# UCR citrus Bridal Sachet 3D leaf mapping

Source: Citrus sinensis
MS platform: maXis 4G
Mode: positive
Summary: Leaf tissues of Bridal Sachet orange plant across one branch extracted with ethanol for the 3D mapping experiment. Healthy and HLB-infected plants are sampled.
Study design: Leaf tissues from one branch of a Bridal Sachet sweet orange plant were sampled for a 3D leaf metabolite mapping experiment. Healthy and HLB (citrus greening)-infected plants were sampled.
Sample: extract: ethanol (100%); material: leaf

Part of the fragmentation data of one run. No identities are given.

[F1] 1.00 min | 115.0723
mz:87.0443 | rel_int:11
mz:97.0589 | rel_int:19
mz:108.9550 | rel_int:5
mz:115.0728 | rel_int:100

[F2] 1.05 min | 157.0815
mz:103.0257 | rel_int:5
mz:106.9854 | rel_int:11
mz:124.0539 | rel_int:8
mz:125.0004 | rel_int:13
mz:146.9654 | rel_int:10
mz:157.0813 | rel_int:100

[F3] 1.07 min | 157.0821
mz:100.9398 | rel_int:7
mz:106.9864 | rel_int:11
mz:112.0720 | rel_int:8
mz:125.0166 | rel_int:9
mz:130.0827 | rel_int:8
mz:136.0397 | rel_int:8
mz:157.0821 | rel_int:100

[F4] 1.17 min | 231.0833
mz:81.0247 | rel_int:6
mz:97.0605 | rel_int:5
mz:131.0031 | rel_int:10
mz:140.9953 | rel_int:7
mz:141.0842 | rel_int:5
mz:150.9848 | rel_int:8
mz:152.0727 | rel_int:7
mz:170.1153 | rel_int:7
mz:177.0466 | rel_int:5
mz:191.0357 | rel_int:9
mz:199.0755 | rel_int:5
mz:215.0927 | rel_int:5
mz:221.9765 | rel_int:8
mz:231.0830 | rel_int:100

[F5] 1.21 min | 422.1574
mz:76.0158 | rel_int:18
mz:97.0627 | rel_int:36
mz:130.0461 | rel_int:29
mz:137.0529 | rel_int:18
mz:147.0413 | rel_int:12
mz:160.0769 | rel_int:12
mz:162.0185 | rel_int:15
mz:179.0477 | rel_int:53
mz:180.0529 | rel_int:17
mz:233.0566 | rel_int:14
mz:245.0950 | rel_int:15
mz:273.0913 | rel_int:31
mz:308.0921 | rel_int:100
mz:309.0939 | rel_int:15

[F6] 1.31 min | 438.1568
mz:77.0335 | rel_int:18
mz:148.0777 | rel_int:26
mz:154.0432 | rel_int:17
mz:162.0538 | rel_int:17
mz:178.0653 | rel_int:27
mz:202.0343 | rel_int:16
mz:203.1070 | rel_int:21
mz:215.0459 | rel_int:44
mz:233.0545 | rel_int:27
mz:266.9764 | rel_int:20
mz:273.0902 | rel_int:33
mz:274.0734 | rel_int:26
mz:275.1098 | rel_int:100
mz:371.0298 | rel_int:22

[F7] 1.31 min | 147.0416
mz:88.0204 | rel_int:12
mz:116.9798 | rel_int:7
mz:119.0469 | rel_int:16
mz:124.9871 | rel_int:7
mz:125.9536 | rel_int:11
mz:147.0427 | rel_int:100

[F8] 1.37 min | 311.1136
mz:83.0435 | rel_int:76
mz:91.0499 | rel_int:100
mz:97.0561 | rel_int:19
mz:106.0321 | rel_int:19
mz:128.0333 | rel_int:23
mz:145.0672 | rel_int:28
mz:163.0620 | rel_int:19
mz:177.0518 | rel_int:27
mz:180.9601 | rel_int:20
mz:193.0232 | rel_int:20
mz:215.0288 | rel_int:21
mz:265.0736 | rel_int:38
mz:297.1553 | rel_int:23
mz:309.1566 | rel_int:32

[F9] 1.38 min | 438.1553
mz:84.0419 | rel_int:18
mz:112.0199 | rel_int:17
mz:130.0504 | rel_int:18
mz:170.0662 | rel_int:13
mz:177.0322 | rel_int:18
mz:189.0308 | rel_int:51
mz:215.0430 | rel_int:23
mz:233.0612 | rel_int:25
mz:275.1369 | rel_int:19
mz:287.0704 | rel_int:19
mz:291.1014 | rel_int:24
mz:362.0961 | rel_int:49
mz:436.1644 | rel_int:13
mz:438.1570 | rel_int:100

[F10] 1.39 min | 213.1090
mz:129.0736 | rel_int:6
mz:163.0962 | rel_int:11
mz:166.0297 | rel_int:8
mz:173.0292 | rel_int:10
mz:174.9685 | rel_int:8
mz:190.9778 | rel_int:9
mz:195.1210 | rel_int:10
mz:201.0592 | rel_int:10
mz:207.0443 | rel_int:5
mz:211.0784 | rel_int:18
mz:213.1116 | rel_int:100

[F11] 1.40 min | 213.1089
mz:84.9522 | rel_int:7
mz:91.0445 | rel_int:4
mz:115.0730 | rel_int:7
mz:151.0645 | rel_int:6
mz:181.0392 | rel_int:5
mz:189.2398 | rel_int:4
mz:189.9050 | rel_int:4
mz:195.1270 | rel_int:6
mz:196.1211 | rel_int:4
mz:213.1071 | rel_int:100

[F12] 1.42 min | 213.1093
mz:84.9540 | rel_int:7
mz:130.9996 | rel_int:8
mz:133.0581 | rel_int:4
mz:141.0885 | rel_int:7
mz:177.0812 | rel_int:4
mz:213.1101 | rel_int:100

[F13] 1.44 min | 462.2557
mz:89.0547 | rel_int:16
mz:133.0834 | rel_int:11
mz:136.0714 | rel_int:4
mz:177.0645 | rel_int:4
mz:177.1139 | rel_int:5
mz:195.1182 | rel_int:4
mz:265.1436 | rel_int:8
mz:283.1766 | rel_int:100
mz:284.1757 | rel_int:15
mz:462.2554 | rel_int:14

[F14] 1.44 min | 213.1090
mz:105.0243 | rel_int:10
mz:109.0229 | rel_int:7
mz:121.0630 | rel_int:4
mz:122.1028 | rel_int:6
mz:131.9202 | rel_int:5
mz:142.1207 | rel_int:5
mz:170.9099 | rel_int:6
mz:177.0065 | rel_int:8
mz:198.9908 | rel_int:8
mz:203.9432 | rel_int:4
mz:213.1096 | rel_int:100

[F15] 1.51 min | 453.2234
mz:121.0252 | rel_int:10
mz:125.0894 | rel_int:6
mz:130.0669 | rel_int:6
mz:145.0466 | rel_int:8
mz:146.0548 | rel_int:6
mz:148.0746 | rel_int:9
mz:154.0863 | rel_int:8
mz:160.0722 | rel_int:48
mz:177.0548 | rel_int:18
mz:185.1114 | rel_int:6
mz:218.0578 | rel_int:6
mz:311.0651 | rel_int:6
mz:451.2154 | rel_int:7
mz:453.2255 | rel_int:100

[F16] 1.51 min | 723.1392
mz:130.0471 | rel_int:7
mz:145.0243 | rel_int:12
mz:177.0491 | rel_int:33
mz:178.0568 | rel_int:14
mz:179.0605 | rel_int:5
mz:199.0352 | rel_int:11
mz:233.0260 | rel_int:28
mz:259.1119 | rel_int:9
mz:337.0549 | rel_int:39
mz:338.0536 | rel_int:5
mz:379.0567 | rel_int:5
mz:406.1652 | rel_int:18
mz:409.0742 | rel_int:100
mz:601.0567 | rel_int:6

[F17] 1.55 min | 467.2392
mz:128.0716 | rel_int:8
mz:133.0445 | rel_int:7
mz:156.1080 | rel_int:7
mz:160.0762 | rel_int:16
mz:163.0555 | rel_int:8
mz:169.1256 | rel_int:8
mz:177.0520 | rel_int:10
mz:178.0838 | rel_int:11
mz:220.0940 | rel_int:11
mz:283.0814 | rel_int:8
mz:303.0933 | rel_int:8
mz:309.1268 | rel_int:12
mz:465.1862 | rel_int:14
mz:467.2393 | rel_int:100

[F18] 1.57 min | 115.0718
mz:90.9402 | rel_int:11
mz:97.0617 | rel_int:58
mz:115.0706 | rel_int:100

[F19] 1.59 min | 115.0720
mz:75.0201 | rel_int:8
mz:97.0369 | rel_int:4
mz:97.0598 | rel_int:20
mz:115.0711 | rel_int:100

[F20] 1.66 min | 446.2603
mz:86.0917 | rel_int:58
mz:133.0593 | rel_int:25
mz:133.0884 | rel_int:22
mz:170.0616 | rel_int:15
mz:173.1258 | rel_int:70
mz:177.0576 | rel_int:26
mz:214.1087 | rel_int:15
mz:246.1247 | rel_int:19
mz:247.1455 | rel_int:16
mz:296.1932 | rel_int:20
mz:315.1696 | rel_int:19
mz:333.1767 | rel_int:23
mz:409.0746 | rel_int:15
mz:446.2624 | rel_int:100

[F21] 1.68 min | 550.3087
mz:89.0557 | rel_int:20
mz:133.0827 | rel_int:20
mz:177.1106 | rel_int:7
mz:207.0648 | rel_int:16
mz:221.1380 | rel_int:7
mz:371.2277 | rel_int:100
mz:372.2361 | rel_int:16
mz:373.2323 | rel_int:6
mz:393.2061 | rel_int:6
mz:509.2151 | rel_int:7
mz:547.3360 | rel_int:6
mz:548.2224 | rel_int:6
mz:548.2618 | rel_int:7
mz:550.3063 | rel_int:36

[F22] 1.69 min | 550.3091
mz:76.0327 | rel_int:7
mz:89.0573 | rel_int:19
mz:133.0848 | rel_int:13
mz:175.0429 | rel_int:12
mz:177.0530 | rel_int:13
mz:177.1093 | rel_int:16
mz:207.0648 | rel_int:14
mz:331.1157 | rel_int:6
mz:366.3787 | rel_int:6
mz:371.2288 | rel_int:100
mz:372.2336 | rel_int:13
mz:409.0730 | rel_int:6
mz:547.2828 | rel_int:8
mz:550.3121 | rel_int:57

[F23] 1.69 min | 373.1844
mz:88.0329 | rel_int:8
mz:89.0536 | rel_int:11
mz:133.0818 | rel_int:13
mz:147.0346 | rel_int:7
mz:175.1069 | rel_int:8
mz:175.1492 | rel_int:7
mz:177.0513 | rel_int:13
mz:179.1056 | rel_int:7
mz:193.1207 | rel_int:7
mz:208.0862 | rel_int:7
mz:259.1084 | rel_int:6
mz:283.1730 | rel_int:9
mz:371.1666 | rel_int:9
mz:373.1872 | rel_int:100

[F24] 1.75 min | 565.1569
mz:133.0815 | rel_int:24
mz:145.0271 | rel_int:16
mz:177.0547 | rel_int:40
mz:207.0642 | rel_int:21
mz:283.0616 | rel_int:45
mz:284.0660 | rel_int:16
mz:313.0714 | rel_int:81
mz:314.0741 | rel_int:17
mz:337.0680 | rel_int:25
mz:351.0864 | rel_int:16
mz:361.0683 | rel_int:14
mz:397.0921 | rel_int:19
mz:433.1187 | rel_int:61
mz:565.1595 | rel_int:100

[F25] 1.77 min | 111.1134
mz:83.0816 | rel_int:15
mz:84.0823 | rel_int:4
mz:106.9540 | rel_int:3
mz:111.1140 | rel_int:100

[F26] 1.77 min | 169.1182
mz:81.0736 | rel_int:6
mz:96.0885 | rel_int:5
mz:109.0998 | rel_int:9
mz:111.0757 | rel_int:7
mz:141.0352 | rel_int:11
mz:150.0861 | rel_int:3
mz:151.1091 | rel_int:12
mz:153.0907 | rel_int:8
mz:153.1329 | rel_int:6
mz:169.1155 | rel_int:100

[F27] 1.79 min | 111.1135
mz:83.0777 | rel_int:11
mz:88.9493 | rel_int:8
mz:96.0028 | rel_int:7
mz:111.1142 | rel_int:100

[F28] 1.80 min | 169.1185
mz:167.1019 | rel_int:7
mz:169.1177 | rel_int:100

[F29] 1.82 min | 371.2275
mz:89.0553 | rel_int:38
mz:91.0468 | rel_int:9
mz:133.0826 | rel_int:100
mz:134.0841 | rel_int:11
mz:175.0372 | rel_int:23
mz:177.0503 | rel_int:26
mz:177.1089 | rel_int:55
mz:179.1387 | rel_int:10
mz:185.1192 | rel_int:9
mz:207.0642 | rel_int:14
mz:221.1442 | rel_int:27
mz:267.0095 | rel_int:9
mz:283.1660 | rel_int:14
mz:371.2307 | rel_int:91

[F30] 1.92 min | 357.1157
mz:103.0342 | rel_int:38
mz:133.0767 | rel_int:8
mz:147.0510 | rel_int:19
mz:147.0976 | rel_int:16
mz:191.0874 | rel_int:11
mz:198.0754 | rel_int:11
mz:219.0344 | rel_int:9
mz:235.1149 | rel_int:26
mz:283.1774 | rel_int:8
mz:313.1300 | rel_int:13
mz:321.1564 | rel_int:17
mz:341.2130 | rel_int:10
mz:342.2157 | rel_int:9
mz:357.1189 | rel_int:100

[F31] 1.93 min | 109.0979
mz:82.0592 | rel_int:6
mz:87.0013 | rel_int:8
mz:99.0100 | rel_int:6
mz:99.9427 | rel_int:8
mz:105.0171 | rel_int:12
mz:109.0971 | rel_int:100

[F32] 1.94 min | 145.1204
mz:80.0600 | rel_int:4
mz:83.0826 | rel_int:4
mz:97.0225 | rel_int:4
mz:97.0968 | rel_int:4
mz:109.0740 | rel_int:4
mz:109.0977 | rel_int:99
mz:121.9619 | rel_int:6
mz:127.0825 | rel_int:3
mz:127.1080 | rel_int:100
mz:128.1106 | rel_int:4
mz:145.1213 | rel_int:20

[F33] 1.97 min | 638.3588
mz:133.0815 | rel_int:26
mz:177.1160 | rel_int:31
mz:250.0575 | rel_int:15
mz:265.0800 | rel_int:16
mz:307.0243 | rel_int:14
mz:371.2414 | rel_int:26
mz:459.2860 | rel_int:100
mz:460.2860 | rel_int:28
mz:467.1859 | rel_int:15
mz:468.1136 | rel_int:16
mz:512.2139 | rel_int:17
mz:597.2728 | rel_int:26
mz:636.1854 | rel_int:17
mz:638.3651 | rel_int:70

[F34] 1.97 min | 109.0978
mz:79.0496 | rel_int:8
mz:81.0654 | rel_int:12
mz:87.0018 | rel_int:8
mz:96.0043 | rel_int:27
mz:99.0033 | rel_int:11
mz:109.0971 | rel_int:100

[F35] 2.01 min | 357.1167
mz:120.0788 | rel_int:5
mz:147.0941 | rel_int:5
mz:177.1099 | rel_int:7
mz:177.1306 | rel_int:5
mz:194.0675 | rel_int:5
mz:221.1441 | rel_int:6
mz:265.1646 | rel_int:5
mz:275.0426 | rel_int:5
mz:277.0827 | rel_int:5
mz:289.0490 | rel_int:6
mz:313.1219 | rel_int:9
mz:341.2153 | rel_int:29
mz:348.0909 | rel_int:5
mz:357.1160 | rel_int:100

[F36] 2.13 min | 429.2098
mz:89.0595 | rel_int:10
mz:103.0722 | rel_int:10
mz:147.0570 | rel_int:10
mz:147.1138 | rel_int:11
mz:221.0328 | rel_int:10
mz:277.0825 | rel_int:11
mz:287.1163 | rel_int:14
mz:299.1759 | rel_int:20
mz:302.0355 | rel_int:13
mz:305.0990 | rel_int:10
mz:389.3298 | rel_int:12
mz:406.1201 | rel_int:11
mz:427.1937 | rel_int:20
mz:429.2081 | rel_int:100

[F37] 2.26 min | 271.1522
mz:91.0507 | rel_int:2
mz:105.0674 | rel_int:2
mz:146.1235 | rel_int:2
mz:147.0776 | rel_int:1
mz:153.0983 | rel_int:2
mz:173.1268 | rel_int:2
mz:183.0656 | rel_int:1
mz:191.0222 | rel_int:2
mz:207.0194 | rel_int:2
mz:211.0294 | rel_int:1
mz:219.0180 | rel_int:1
mz:237.1919 | rel_int:2
mz:247.0780 | rel_int:9
mz:271.1525 | rel_int:100

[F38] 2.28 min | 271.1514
mz:84.9553 | rel_int:1
mz:108.0476 | rel_int:2
mz:109.0209 | rel_int:2
mz:148.0041 | rel_int:2
mz:149.0887 | rel_int:2
mz:163.0191 | rel_int:2
mz:177.0066 | rel_int:2
mz:179.9117 | rel_int:2
mz:213.1071 | rel_int:1
mz:226.1270 | rel_int:1
mz:230.0808 | rel_int:2
mz:247.0425 | rel_int:2
mz:247.0820 | rel_int:5
mz:271.1516 | rel_int:100

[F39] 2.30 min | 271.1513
mz:133.1053 | rel_int:1
mz:137.0940 | rel_int:1
mz:177.0675 | rel_int:1
mz:213.0944 | rel_int:2
mz:227.1061 | rel_int:2
mz:231.0447 | rel_int:1
mz:235.0164 | rel_int:1
mz:235.0553 | rel_int:1
mz:246.1181 | rel_int:1
mz:247.0853 | rel_int:4
mz:252.0882 | rel_int:1
mz:253.0711 | rel_int:1
mz:263.1247 | rel_int:1
mz:271.1509 | rel_int:100

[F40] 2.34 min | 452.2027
mz:118.0871 | rel_int:45
mz:136.0791 | rel_int:47
mz:146.0573 | rel_int:100
mz:151.1131 | rel_int:59
mz:165.0528 | rel_int:49
mz:181.0900 | rel_int:39
mz:190.0904 | rel_int:50
mz:231.0507 | rel_int:46
mz:287.0148 | rel_int:43
mz:287.0674 | rel_int:47
mz:311.1480 | rel_int:58
mz:408.6837 | rel_int:42
mz:429.6996 | rel_int:47
mz:449.2407 | rel_int:54

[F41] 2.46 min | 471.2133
mz:127.0362 | rel_int:16
mz:141.0852 | rel_int:10
mz:151.1158 | rel_int:9
mz:153.0149 | rel_int:10
mz:177.0518 | rel_int:10
mz:216.1015 | rel_int:9
mz:223.1376 | rel_int:11
mz:231.0663 | rel_int:9
mz:232.1398 | rel_int:8
mz:249.0580 | rel_int:10
mz:249.0821 | rel_int:14
mz:395.0715 | rel_int:9
mz:426.1544 | rel_int:26
mz:471.2137 | rel_int:100

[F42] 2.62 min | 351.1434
mz:126.9931 | rel_int:17
mz:127.0358 | rel_int:20
mz:135.0374 | rel_int:13
mz:247.1282 | rel_int:98
mz:248.1344 | rel_int:17
mz:265.1400 | rel_int:27
mz:268.0490 | rel_int:14
mz:271.0595 | rel_int:76
mz:285.0626 | rel_int:24
mz:309.0785 | rel_int:13
mz:318.0699 | rel_int:39
mz:327.0701 | rel_int:17
mz:341.0734 | rel_int:31
mz:351.1440 | rel_int:100

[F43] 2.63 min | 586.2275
mz:85.0219 | rel_int:10
mz:128.0627 | rel_int:10
mz:133.0261 | rel_int:10
mz:175.0371 | rel_int:12
mz:207.0643 | rel_int:44
mz:218.1189 | rel_int:15
mz:299.2631 | rel_int:26
mz:300.2603 | rel_int:14
mz:380.1695 | rel_int:46
mz:381.1770 | rel_int:13
mz:382.1730 | rel_int:14
mz:583.3331 | rel_int:100
mz:584.3310 | rel_int:19
mz:586.2347 | rel_int:64

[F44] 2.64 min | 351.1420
mz:87.0057 | rel_int:6
mz:126.9977 | rel_int:24
mz:174.9514 | rel_int:8
mz:204.1393 | rel_int:7
mz:247.1277 | rel_int:71
mz:248.1369 | rel_int:6
mz:265.1389 | rel_int:41
mz:268.1407 | rel_int:8
mz:271.0617 | rel_int:37
mz:273.0630 | rel_int:11
mz:280.1101 | rel_int:7
mz:286.1120 | rel_int:8
mz:318.0762 | rel_int:9
mz:351.1416 | rel_int:100

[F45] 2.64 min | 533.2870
mz:103.0697 | rel_int:17
mz:133.0848 | rel_int:7
mz:147.0954 | rel_int:12
mz:149.0951 | rel_int:6
mz:160.0751 | rel_int:15
mz:177.1076 | rel_int:10
mz:206.0436 | rel_int:9
mz:207.0542 | rel_int:9
mz:221.1393 | rel_int:6
mz:367.1173 | rel_int:8
mz:517.3229 | rel_int:23
mz:517.3671 | rel_int:6
mz:518.3251 | rel_int:9
mz:533.2860 | rel_int:100

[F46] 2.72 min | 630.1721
mz:129.0508 | rel_int:9
mz:147.0627 | rel_int:9
mz:153.0166 | rel_int:16
mz:177.0535 | rel_int:10
mz:303.0866 | rel_int:100
mz:304.0910 | rel_int:19
mz:331.0985 | rel_int:10
mz:377.0531 | rel_int:8
mz:449.1408 | rel_int:18
mz:465.1367 | rel_int:22
mz:466.1407 | rel_int:7
mz:476.1179 | rel_int:34
mz:627.3504 | rel_int:16
mz:630.1716 | rel_int:22

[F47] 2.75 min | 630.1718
mz:129.0521 | rel_int:11
mz:147.0619 | rel_int:9
mz:153.0175 | rel_int:13
mz:177.0514 | rel_int:11
mz:303.0867 | rel_int:100
mz:304.0861 | rel_int:14
mz:345.0976 | rel_int:7
mz:395.0658 | rel_int:8
mz:449.1443 | rel_int:22
mz:465.1383 | rel_int:24
mz:476.1173 | rel_int:34
mz:477.1199 | rel_int:8
mz:627.3574 | rel_int:22
mz:630.1724 | rel_int:36

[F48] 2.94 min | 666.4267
mz:103.0709 | rel_int:26
mz:117.0875 | rel_int:17
mz:133.0814 | rel_int:15
mz:147.1007 | rel_int:15
mz:167.0637 | rel_int:14
mz:205.0913 | rel_int:24
mz:235.0878 | rel_int:14
mz:265.1066 | rel_int:33
mz:325.1015 | rel_int:16
mz:347.0751 | rel_int:18
mz:401.1584 | rel_int:26
mz:460.6646 | rel_int:15
mz:649.4070 | rel_int:36
mz:666.4355 | rel_int:100

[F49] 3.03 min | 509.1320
mz:121.0636 | rel_int:7
mz:127.0356 | rel_int:6
mz:173.0697 | rel_int:7
mz:177.0536 | rel_int:5
mz:191.0777 | rel_int:15
mz:207.0652 | rel_int:10
mz:245.0939 | rel_int:5
mz:245.1308 | rel_int:10
mz:307.1353 | rel_int:12
mz:378.0618 | rel_int:5
mz:451.1713 | rel_int:12
mz:494.1782 | rel_int:100
mz:495.1724 | rel_int:8
mz:509.1271 | rel_int:12

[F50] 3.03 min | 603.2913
mz:125.0565 | rel_int:9
mz:145.0547 | rel_int:10
mz:147.1101 | rel_int:12
mz:150.0480 | rel_int:9
mz:161.0218 | rel_int:9
mz:177.0536 | rel_int:9
mz:177.1229 | rel_int:12
mz:207.1728 | rel_int:13
mz:247.1313 | rel_int:12
mz:321.2435 | rel_int:14
mz:369.1181 | rel_int:13
mz:451.1505 | rel_int:10
mz:537.1115 | rel_int:9
mz:603.2872 | rel_int:100

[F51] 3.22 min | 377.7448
mz:80.0512 | rel_int:47
mz:103.0723 | rel_int:90
mz:133.0851 | rel_int:46
mz:147.0988 | rel_int:37
mz:155.1033 | rel_int:22
mz:168.1005 | rel_int:26
mz:173.0927 | rel_int:27
mz:175.1014 | rel_int:24
mz:177.1099 | rel_int:100
mz:188.1063 | rel_int:18
mz:206.1392 | rel_int:20
mz:221.1357 | rel_int:38
mz:343.1064 | rel_int:20
mz:375.2318 | rel_int:55

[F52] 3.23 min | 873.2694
mz:177.0535 | rel_int:12
mz:207.0624 | rel_int:23
mz:271.0641 | rel_int:9
mz:347.0704 | rel_int:12
mz:375.0695 | rel_int:35
mz:390.1023 | rel_int:12
mz:405.1200 | rel_int:100
mz:406.1233 | rel_int:21
mz:407.1192 | rel_int:17
mz:455.1930 | rel_int:15
mz:502.7512 | rel_int:9
mz:632.1742 | rel_int:10
mz:711.2126 | rel_int:27
mz:871.4254 | rel_int:14

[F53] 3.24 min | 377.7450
mz:89.0548 | rel_int:100
mz:103.0709 | rel_int:87
mz:133.0819 | rel_int:58
mz:147.1003 | rel_int:24
mz:155.1012 | rel_int:35
mz:164.1042 | rel_int:18
mz:177.1123 | rel_int:50
mz:191.1271 | rel_int:17
mz:210.1119 | rel_int:14
mz:221.1409 | rel_int:48
mz:331.0509 | rel_int:16
mz:356.2209 | rel_int:17
mz:375.2399 | rel_int:20
mz:376.2400 | rel_int:21

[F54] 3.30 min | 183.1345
mz:123.1122 | rel_int:8
mz:140.9465 | rel_int:7
mz:141.9498 | rel_int:5
mz:155.0680 | rel_int:5
mz:159.9561 | rel_int:11
mz:159.9754 | rel_int:13
mz:161.0574 | rel_int:7
mz:183.1328 | rel_int:100

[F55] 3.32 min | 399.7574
mz:80.0490 | rel_int:15
mz:87.0396 | rel_int:21
mz:89.0539 | rel_int:100
mz:103.0717 | rel_int:60
mz:133.0859 | rel_int:58
mz:147.0984 | rel_int:28
mz:155.0985 | rel_int:42
mz:177.1099 | rel_int:36
mz:195.1157 | rel_int:16
mz:199.1233 | rel_int:36
mz:210.1115 | rel_int:20
mz:221.1362 | rel_int:29
mz:243.1653 | rel_int:16
mz:353.2157 | rel_int:16

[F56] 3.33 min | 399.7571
mz:83.0438 | rel_int:17
mz:89.0549 | rel_int:100
mz:103.0714 | rel_int:66
mz:117.0871 | rel_int:29
mz:133.0840 | rel_int:82
mz:140.0920 | rel_int:19
mz:147.0997 | rel_int:40
mz:177.1080 | rel_int:49
mz:179.1344 | rel_int:17
mz:243.1423 | rel_int:23
mz:309.1935 | rel_int:29
mz:314.1329 | rel_int:16
mz:317.0660 | rel_int:20
mz:338.1072 | rel_int:17

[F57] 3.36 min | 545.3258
mz:77.0330 | rel_int:13
mz:124.0496 | rel_int:11
mz:177.1178 | rel_int:12
mz:199.1550 | rel_int:14
mz:205.0992 | rel_int:12
mz:229.1385 | rel_int:14
mz:254.2274 | rel_int:11
mz:269.1781 | rel_int:17
mz:280.1580 | rel_int:14
mz:293.1294 | rel_int:12
mz:365.2687 | rel_int:12
mz:525.2070 | rel_int:13
mz:527.0084 | rel_int:14
mz:543.3111 | rel_int:100

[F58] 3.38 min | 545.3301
mz:143.0698 | rel_int:7
mz:159.1142 | rel_int:14
mz:173.0947 | rel_int:10
mz:177.0487 | rel_int:7
mz:178.0555 | rel_int:8
mz:225.0063 | rel_int:7
mz:231.1084 | rel_int:7
mz:233.1243 | rel_int:12
mz:291.1617 | rel_int:7
mz:331.0813 | rel_int:7
mz:413.1840 | rel_int:11
mz:462.1358 | rel_int:7
mz:543.3146 | rel_int:91
mz:545.3292 | rel_int:100

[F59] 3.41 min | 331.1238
mz:130.9974 | rel_int:8
mz:132.0181 | rel_int:7
mz:145.0460 | rel_int:7
mz:147.0256 | rel_int:7
mz:149.0571 | rel_int:9
mz:156.0342 | rel_int:8
mz:177.0154 | rel_int:10
mz:187.0817 | rel_int:7
mz:250.0977 | rel_int:25
mz:251.0973 | rel_int:7
mz:263.0929 | rel_int:11
mz:329.1579 | rel_int:7
mz:329.1984 | rel_int:7
mz:331.1248 | rel_int:100

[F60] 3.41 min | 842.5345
mz:133.0826 | rel_int:28
mz:152.0572 | rel_int:11
mz:175.0793 | rel_int:11
mz:177.0489 | rel_int:12
mz:177.1117 | rel_int:13
mz:237.1965 | rel_int:13
mz:267.1546 | rel_int:11
mz:271.1375 | rel_int:10
mz:395.1698 | rel_int:17
mz:485.3026 | rel_int:11
mz:573.6234 | rel_int:13
mz:786.3862 | rel_int:10
mz:825.5157 | rel_int:28
mz:842.5300 | rel_int:100
